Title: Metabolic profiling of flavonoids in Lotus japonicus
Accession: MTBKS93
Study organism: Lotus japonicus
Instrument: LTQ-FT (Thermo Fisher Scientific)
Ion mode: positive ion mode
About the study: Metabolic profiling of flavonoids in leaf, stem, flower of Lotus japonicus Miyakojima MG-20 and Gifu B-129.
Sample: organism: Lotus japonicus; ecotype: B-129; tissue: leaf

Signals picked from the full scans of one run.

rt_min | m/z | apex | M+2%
42.68 | 668.3005 | 1.5e4 | -
42.68 | 973.4994 | 7.9e3 | -
42.73 | 594.4671 | 1.2e4 | -
42.73 | 995.2959 | 1.0e4 | -
42.74 | 693.0427 | 1.6e4 | -
42.74 | 831.6502 | 1.6e4 | -
42.74 | 652.2234 | 1.1e4 | -
42.74 | 832.2516 | 1.1e4 | -
42.76 | 832.0513 | 1.4e4 | -
42.76 | 1039.3100 | 9.6e3 | -
42.76 | 626.8088 | 7.9e3 | -
42.78 | 308.0005 | 2.1e4 | -
42.79 | 1275.5968 | 2.1e4 | 28
42.79 | 494.2595 | 2.0e4 | -
42.79 | 594.3237 | 9.1e3 | -
42.81 | 693.2098 | 2.4e4 | -
42.81 | 831.8507 | 1.9e4 | -
42.81 | 249.2058 | 1.7e4 | -
42.81 | 646.2850 | 1.6e4 | -
42.81 | 499.2149 | 1.2e4 | -
42.85 | 271.1877 | 2.8e4 | -
42.86 | 309.9976 | 2.1e4 | -
42.88 | 540.9466 | 1.3e4 | -
42.91 | 886.3609 | 1.7e4 | -
42.96 | 1237.6188 | 2.5e4 | 22
43.05 | 249.2059 | 1.9e4 | -
43.05 | 975.5145 | 1.1e4 | -
43.05 | 304.6416 | 9.1e3 | -
43.08 | 308.0004 | 2.2e4 | -
43.08 | 309.9975 | 2.1e4 | -
43.08 | 311.9946 | 8.0e3 | -
43.10 | 235.1803 | 2.6e4 | -
43.10 | 802.4423 | 2.1e4 | 15
43.12 | 989.3251 | 2.6e4 | -
43.15 | 648.2133 | 1.8e4 | -
43.15 | 510.2543 | 9.4e3 | -
43.17 | 457.2067 | 7.9e3 | -
43.20 | 804.3853 | 1.4e4 | -
43.22 | 787.3587 | 1.5e4 | -
43.22 | 990.3284 | 1.1e4 | -
43.22 | 809.3407 | 9.5e3 | -
43.24 | 483.6725 | 9.5e3 | -
43.25 | 309.9975 | 2.3e4 | -
43.25 | 433.1128 | 8.8e3 | -
43.27 | 405.4586 | 8.1e3 | -
43.29 | 579.6082 | 9.0e3 | -
43.31 | 676.0417 | 1.5e4 | -
43.32 | 304.6405 | 1.1e4 | -
43.32 | 675.8742 | 8.1e3 | -
43.34 | 308.0004 | 1.9e4 | -
43.34 | 811.4494 | 1.3e4 | -
43.34 | 676.5433 | 9.2e3 | -
43.36 | 676.2088 | 1.6e4 | -
43.36 | 811.0481 | 1.5e4 | -
43.36 | 811.6502 | 8.8e3 | -
43.37 | 811.2487 | 1.7e4 | -
43.39 | 771.2125 | 1.6e4 | -
43.39 | 810.8471 | 8.5e3 | -
43.41 | 249.2059 | 1.9e4 | -
43.46 | 235.1803 | 2.8e4 | -
43.49 | 945.5043 | 1.7e4 | -
43.49 | 1305.4695 | 7.9e3 | -
43.49 | 765.4418 | 7.5e3 | -
43.51 | 308.0005 | 2.1e4 | -
43.51 | 783.4521 | 1.1e4 | -
43.51 | 735.1435 | 1.1e4 | -
43.51 | 439.3569 | 7.8e3 | -
43.52 | 235.1803 | 2.5e4 | -
43.52 | 759.1105 | 1.2e4 | -
43.52 | 751.1164 | 1.1e4 | -
43.52 | 929.5091 | 1.0e4 | -
43.52 | 1092.0639 | 9.7e3 | -
43.52 | 585.7717 | 9.0e3 | -
43.54 | 1091.5207 | 2.4e4 | 23
43.54 | 545.7822 | 1.8e4 | -
43.54 | 357.1124 | 1.1e4 | -
43.54 | 1410.4122 | 8.0e3 | -
43.58 | 309.9975 | 2.3e4 | -
43.58 | 481.2042 | 9.5e3 | -
43.58 | 545.7747 | 9.0e3 | -
43.59 | 712.3221 | 1.5e4 | -
43.61 | 447.2123 | 8.0e3 | -
43.64 | 249.2059 | 1.9e4 | -
43.66 | 241.1314 | 1.5e4 | -
43.66 | 531.1420 | 1.3e4 | -
43.66 | 1178.4487 | 1.3e4 | -
43.67 | 465.2256 | 1.7e4 | -
43.67 | 489.1911 | 7.9e3 | -
43.67 | 223.6095 | 7.7e3 | -
43.69 | 948.4309 | 2.5e4 | -
43.69 | 503.1885 | 2.4e4 | -
43.69 | 503.1796 | 2.1e4 | -
43.69 | 1042.5265 | 2.0e4 | -
43.69 | 911.4473 | 2.0e4 | -
43.69 | 518.1443 | 1.8e4 | -
43.69 | 509.1969 | 1.5e4 | -
43.69 | 285.1660 | 1.4e4 | -
43.69 | 475.7206 | 1.4e4 | -
43.69 | 1180.5443 | 9.9e3 | -
43.69 | 473.2430 | 8.7e3 | -
43.69 | 929.4587 | 8.7e3 | -
43.70 | 223.6111 | 1.4e4 | -
43.70 | 241.1281 | 1.2e4 | -
43.70 | 982.3669 | 1.1e4 | -
43.70 | 983.3432 | 9.4e3 | -
43.72 | 1423.6358 | 2.8e4 | 35
43.72 | 243.6074 | 2.6e4 | -
43.72 | 483.7035 | 8.2e3 | -
43.74 | 308.0005 | 2.1e4 | -
43.74 | 311.9946 | 9.3e3 | -
43.76 | 243.6052 | 1.2e4 | -
43.77 | 1135.5522 | 1.4e4 | -
43.77 | 379.0384 | 8.2e3 | -
43.80 | 249.2058 | 1.8e4 | -
43.80 | 1143.5545 | 9.7e3 | -
43.85 | 235.1803 | 2.5e4 | -
43.89 | 473.2355 | 9.8e3 | -
43.89 | 818.9813 | 9.6e3 | -
43.89 | 304.6406 | 9.5e3 | -
43.91 | 271.1877 | 2.8e4 | -
43.96 | 249.2058 | 1.6e4 | -
43.97 | 308.0004 | 2.3e4 | -
43.99 | 1133.3459 | 2.1e4 | 17
43.99 | 1045.3327 | 1.2e4 | -
43.99 | 304.6406 | 1.0e4 | -
43.99 | 767.2542 | 9.8e3 | -
44.01 | 1128.3902 | 2.6e4 | 19
44.01 | 897.2804 | 9.5e3 | -
44.03 | 1075.3430 | 2.7e4 | 18
44.03 | 1093.3538 | 8.6e3 | -
44.08 | 309.9975 | 2.1e4 | -
44.08 | 249.2058 | 1.7e4 | -
44.10 | 903.2545 | 9.0e3 | -
44.10 | 561.8310 | 7.9e3 | -
44.15 | 760.4598 | 1.9e4 | -
44.15 | 816.9842 | 1.7e4 | -
44.16 | 309.9975 | 2.0e4 | 34
44.16 | 665.2813 | 1.9e4 | -
44.16 | 459.2223 | 1.8e4 | -
44.25 | 235.1803 | 2.8e4 | -
44.33 | 1046.3351 | 9.5e3 | -
44.36 | 897.2802 | 1.8e4 | -
44.36 | 570.2389 | 1.1e4 | -
44.38 | 1229.5542 | 1.1e4 | -
44.40 | 309.9975 | 2.2e4 | -
44.42 | 311.9945 | 8.1e3 | -
44.43 | 1294.0778 | 7.9e3 | -
44.45 | 565.1889 | 1.4e4 | -
44.45 | 1251.6344 | 1.1e4 | -
44.46 | 326.0221 | 2.2e4 | -
44.46 | 535.1444 | 1.5e4 | -
44.48 | 433.1128 | 2.6e4 | -
44.48 | 405.2080 | 9.9e3 | -
44.50 | 1294.2445 | 9.5e3 | -
44.51 | 498.2544 | 1.1e4 | -
44.51 | 509.0509 | 1.0e4 | -
44.51 | 1042.3890 | 7.9e3 | -
44.53 | 1184.6584 | 2.1e4 | -
44.53 | 328.0202 | 1.8e4 | -
44.53 | 1140.4828 | 1.7e4 | -
44.53 | 223.0741 | 1.7e4 | -
44.53 | 1184.4267 | 1.2e4 | -
44.53 | 898.2838 | 8.3e3 | -
44.55 | 249.2059 | 1.8e4 | -
44.55 | 1338.6071 | 1.4e4 | -
44.55 | 1338.7495 | 1.4e4 | -
44.55 | 1232.1237 | 1.1e4 | -
44.55 | 1294.4149 | 9.3e3 | -
44.55 | 503.2096 | 9.1e3 | -
44.55 | 1128.3461 | 9.0e3 | -
44.56 | 1283.0038 | 2.8e4 | -
44.56 | 1184.8107 | 2.3e4 | -
44.56 | 1045.3327 | 1.7e4 | -
44.56 | 1140.8556 | 1.6e4 | -
44.56 | 1232.0445 | 1.4e4 | -
44.56 | 304.6413 | 1.1e4 | -
44.56 | 1231.6825 | 9.6e3 | -
44.56 | 1062.1753 | 7.9e3 | -
44.58 | 1100.1123 | 8.9e3 | -
44.59 | 1184.5800 | 2.1e4 | -
44.59 | 1099.8618 | 1.9e4 | -
44.59 | 1140.9272 | 1.2e4 | -
44.59 | 1149.3119 | 1.1e4 | -
44.59 | 1184.3107 | 9.1e3 | -
44.61 | 1099.9697 | 1.7e4 | -
44.61 | 533.1289 | 1.5e4 | -
44.61 | 1400.0055 | 1.3e4 | -
44.61 | 642.7884 | 1.1e4 | -
44.61 | 330.0179 | 1.1e4 | -
44.61 | 1284.1302 | 8.7e3 | -
44.63 | 1100.1823 | 1.5e4 | -
44.63 | 1284.3333 | 1.5e4 | -
44.63 | 473.2357 | 1.1e4 | -
44.63 | 1062.2790 | 1.0e4 | -
44.63 | 315.6482 | 8.8e3 | -
44.64 | 509.0520 | 2.8e4 | -
44.64 | 235.1802 | 2.3e4 | -
44.64 | 1184.5053 | 2.2e4 | -
44.64 | 1140.6706 | 2.2e4 | -
44.64 | 1100.1462 | 2.1e4 | -
44.64 | 445.1416 | 1.7e4 | -
44.64 | 1140.8172 | 1.6e4 | -
44.64 | 253.5320 | 1.5e4 | -
44.64 | 1140.4475 | 1.4e4 | -
44.64 | 1026.7719 | 1.3e4 | -
44.64 | 1185.3515 | 1.3e4 | -
44.64 | 254.5306 | 1.2e4 | -
44.64 | 630.7826 | 1.2e4 | -
44.64 | 739.4222 | 9.6e3 | -
44.64 | 865.4527 | 9.2e3 | -
44.64 | 253.5300 | 7.8e3 | -
44.66 | 1184.4632 | 2.1e4 | -
44.66 | 1184.6226 | 1.9e4 | -
44.66 | 1062.0404 | 1.5e4 | -
44.66 | 642.2866 | 1.5e4 | -
44.66 | 1062.0055 | 1.3e4 | -
44.66 | 1232.4838 | 9.2e3 | -
44.67 | 630.7934 | 2.8e4 | -
44.67 | 1232.7643 | 1.4e4 | -
44.67 | 791.4205 | 1.3e4 | -
44.67 | 1061.9691 | 1.3e4 | -
44.67 | 447.1386 | 1.2e4 | -
44.67 | 254.5313 | 1.2e4 | -
44.67 | 511.0495 | 1.0e4 | -
44.67 | 1100.3283 | 8.9e3 | -
44.69 | 1099.5309 | 2.4e4 | -
44.69 | 1115.5258 | 2.2e4 | -
44.69 | 1231.8013 | 2.2e4 | -
44.69 | 1140.7079 | 2.2e4 | -
44.69 | 1184.3873 | 1.8e4 | -
44.69 | 1140.8936 | 1.8e4 | -
44.69 | 1283.0473 | 1.5e4 | -
44.69 | 1232.0037 | 1.4e4 | -
44.69 | 1140.6317 | 1.4e4 | -
44.71 | 1231.7246 | 2.7e4 | -
44.71 | 1339.0029 | 2.0e4 | -
44.71 | 1231.9226 | 1.9e4 | -
44.71 | 1062.1080 | 1.9e4 | -
44.71 | 1284.3824 | 1.5e4 | -
44.71 | 225.0712 | 1.4e4 | -
44.71 | 1140.5239 | 1.3e4 | -
44.71 | 1234.0484 | 1.1e4 | -
44.71 | 1340.0486 | 1.0e4 | -
44.71 | 650.2694 | 9.5e3 | -
44.71 | 1282.9196 | 9.3e3 | -
44.71 | 1441.2016 | 8.3e3 | -
44.71 | 577.2102 | 8.0e3 | -
44.71 | 597.3781 | 7.9e3 | -
44.71 | 376.0332 | 7.8e3 | -
44.72 | 1283.1669 | 2.7e4 | -
44.72 | 777.4416 | 2.5e4 | -
44.72 | 308.0005 | 2.3e4 | -
44.72 | 1140.7431 | 1.8e4 | -
44.72 | 1339.0898 | 1.1e4 | -
44.72 | 1400.7320 | 1.0e4 | -
44.72 | 1284.0890 | 9.6e3 | -
44.72 | 1185.6619 | 7.6e3 | -
44.74 | 1338.8275 | 2.4e4 | -
44.74 | 1100.0780 | 2.3e4 | -
44.74 | 1338.9171 | 1.9e4 | -
44.74 | 572.2547 | 1.5e4 | -
44.74 | 1099.8254 | 1.4e4 | -
44.74 | 1140.5956 | 1.2e4 | -
44.74 | 1282.7932 | 1.0e4 | -
44.74 | 777.2955 | 8.3e3 | -
44.74 | 1141.7827 | 7.9e3 | -
44.75 | 1100.1112 | 1.6e4 | -
44.75 | 1063.0744 | 1.6e4 | -
44.75 | 1232.7248 | 8.8e3 | -
44.75 | 1267.6289 | 8.7e3 | -
44.75 | 1100.8625 | 8.6e3 | -
44.77 | 249.2058 | 2.0e4 | -
44.77 | 1283.3738 | 1.8e4 | -
44.77 | 304.6408 | 1.2e4 | -
44.77 | 1184.7723 | 1.0e4 | -
44.77 | 405.2078 | 1.0e4 | -
44.77 | 1232.8061 | 9.5e3 | -
44.77 | 1283.6263 | 9.2e3 | -
44.77 | 1284.6005 | 8.9e3 | -
44.79 | 328.0211 | 2.7e4 | -
44.79 | 1283.1295 | 2.3e4 | -
44.79 | 1026.6711 | 2.0e4 | -
44.79 | 1062.2466 | 1.8e4 | -
44.79 | 1231.6008 | 1.7e4 | -
44.79 | 1184.3106 | 1.7e4 | -
44.79 | 1185.4695 | 1.2e4 | -
44.79 | 831.3482 | 1.1e4 | -
44.79 | 730.3484 | 1.0e4 | -
44.79 | 1026.8051 | 9.7e3 | -
44.79 | 1186.2729 | 8.1e3 | -
44.80 | 235.1803 | 2.7e4 | -
44.80 | 1184.5813 | 2.7e4 | -
44.80 | 1099.9697 | 2.6e4 | -
44.80 | 1099.9328 | 1.9e4 | -
44.80 | 1340.2631 | 1.4e4 | -
44.80 | 1284.6740 | 9.0e3 | -
44.82 | 1231.9660 | 2.4e4 | -
44.82 | 1140.6340 | 1.8e4 | -
44.82 | 1185.5448 | 1.8e4 | -
44.82 | 1099.8962 | 1.7e4 | -
44.82 | 1283.4182 | 1.1e4 | -
44.83 | 1233.1277 | 2.0e4 | -
44.83 | 1184.8138 | 1.7e4 | -
44.83 | 1100.2580 | 1.5e4 | -
44.83 | 1339.0496 | 1.4e4 | -
44.83 | 1269.4058 | 1.4e4 | -
44.83 | 1284.1290 | 1.1e4 | -
44.83 | 1339.3110 | 9.1e3 | -
44.83 | 1026.8707 | 8.9e3 | -
44.83 | 821.4051 | 8.4e3 | -
44.85 | 1184.4289 | 2.2e4 | -
44.85 | 1283.2556 | 1.9e4 | -
44.85 | 1140.9309 | 1.7e4 | -
44.85 | 1185.5829 | 1.5e4 | -
44.85 | 1062.1079 | 1.5e4 | -
44.85 | 660.0268 | 1.4e4 | -
44.85 | 1284.2970 | 1.4e4 | -
44.85 | 1269.2379 | 1.2e4 | -
44.85 | 795.3443 | 9.2e3 | -
44.85 | 952.4306 | 9.1e3 | -
44.87 | 309.9976 | 2.3e4 | -
44.87 | 662.0242 | 2.1e4 | -
44.87 | 1232.0439 | 1.5e4 | -
44.87 | 664.0216 | 1.4e4 | -
44.87 | 1338.7438 | 1.1e4 | -
44.87 | 1100.9700 | 1.1e4 | -
44.87 | 1232.1612 | 8.3e3 | -
44.87 | 405.4588 | 8.0e3 | -
44.87 | 945.3379 | 7.5e3 | -
44.88 | 1100.0033 | 2.0e4 | -
44.88 | 1184.3531 | 1.3e4 | -
44.88 | 1284.3366 | 1.1e4 | -
44.88 | 1063.1790 | 9.7e3 | -
44.88 | 1284.3766 | 9.6e3 | -
44.88 | 1141.6725 | 8.4e3 | -
44.90 | 1184.6593 | 1.8e4 | -
44.90 | 1100.1483 | 1.7e4 | -
44.90 | 457.2067 | 1.1e4 | -
44.90 | 1130.4065 | 1.1e4 | -
44.90 | 1232.0814 | 7.7e3 | -
44.92 | 1399.6886 | 1.7e4 | -
44.92 | 1184.5427 | 1.5e4 | -
44.93 | 1284.2126 | 1.9e4 | -
44.93 | 1338.8807 | 1.5e4 | -
44.93 | 1283.1649 | 1.4e4 | -
44.93 | 1399.8215 | 1.2e4 | -
44.95 | 487.2148 | 2.2e4 | -
44.95 | 482.2595 | 1.9e4 | -
44.95 | 1140.4840 | 1.7e4 | -
44.95 | 784.4321 | 1.1e4 | -
44.95 | 1099.7877 | 9.8e3 | -
44.95 | 1184.8887 | 8.6e3 | -
44.97 | 1141.0052 | 8.6e3 | -
44.98 | 1399.6411 | 1.8e4 | -
45.00 | 1140.7817 | 2.0e4 | -
45.00 | 459.2224 | 1.5e4 | -
45.00 | 1283.2164 | 1.5e4 | -
45.00 | 1184.7333 | 1.3e4 | -
45.00 | 1062.1781 | 1.2e4 | -
45.00 | 1233.1620 | 1.0e4 | -
45.02 | 1100.1837 | 1.7e4 | -
45.02 | 1233.0074 | 1.2e4 | -
45.02 | 1339.1373 | 8.9e3 | -
45.02 | 1061.9352 | 8.5e3 | -
45.02 | 1099.8267 | 8.1e3 | -
45.02 | 561.8307 | 7.9e3 | -
45.03 | 1099.9330 | 1.8e4 | -
45.03 | 943.5249 | 1.5e4 | -
45.03 | 1184.6978 | 1.1e4 | -
45.03 | 311.9946 | 9.1e3 | -
45.03 | 1184.9615 | 7.8e3 | -
45.03 | 1273.6171 | 7.7e3 | -
45.05 | 727.2076 | 1.9e4 | -
45.05 | 249.2059 | 1.7e4 | -
45.05 | 1184.6580 | 1.6e4 | -
45.05 | 1186.0074 | 9.9e3 | -
45.05 | 1233.0473 | 8.6e3 | -
45.07 | 1185.8875 | 8.5e3 | -
45.07 | 1340.1795 | 8.4e3 | -
45.07 | 1251.5781 | 7.9e3 | -
45.08 | 726.2963 | 1.5e4 | -
45.08 | 1184.4258 | 1.2e4 | -
45.08 | 1338.8730 | 1.0e4 | -
45.08 | 1285.2131 | 1.0e4 | -
45.08 | 731.2519 | 8.7e3 | -
45.08 | 944.5283 | 7.6e3 | -
45.10 | 1231.6821 | 2.5e4 | -
45.10 | 1283.0450 | 1.3e4 | -
45.10 | 1284.5063 | 1.2e4 | -
45.10 | 1141.8199 | 8.7e3 | -
45.11 | 1184.4655 | 1.9e4 | -
45.11 | 1184.3505 | 1.4e4 | -
45.11 | 798.4113 | 1.1e4 | -
45.11 | 1283.4618 | 9.0e3 | -
45.13 | 1283.3391 | 1.4e4 | -
45.13 | 1232.0040 | 1.4e4 | -
45.13 | 1338.7419 | 8.5e3 | -
45.13 | 1092.2532 | 7.5e3 | -
45.15 | 249.2058 | 1.7e4 | -
45.15 | 1141.8960 | 8.6e3 | -
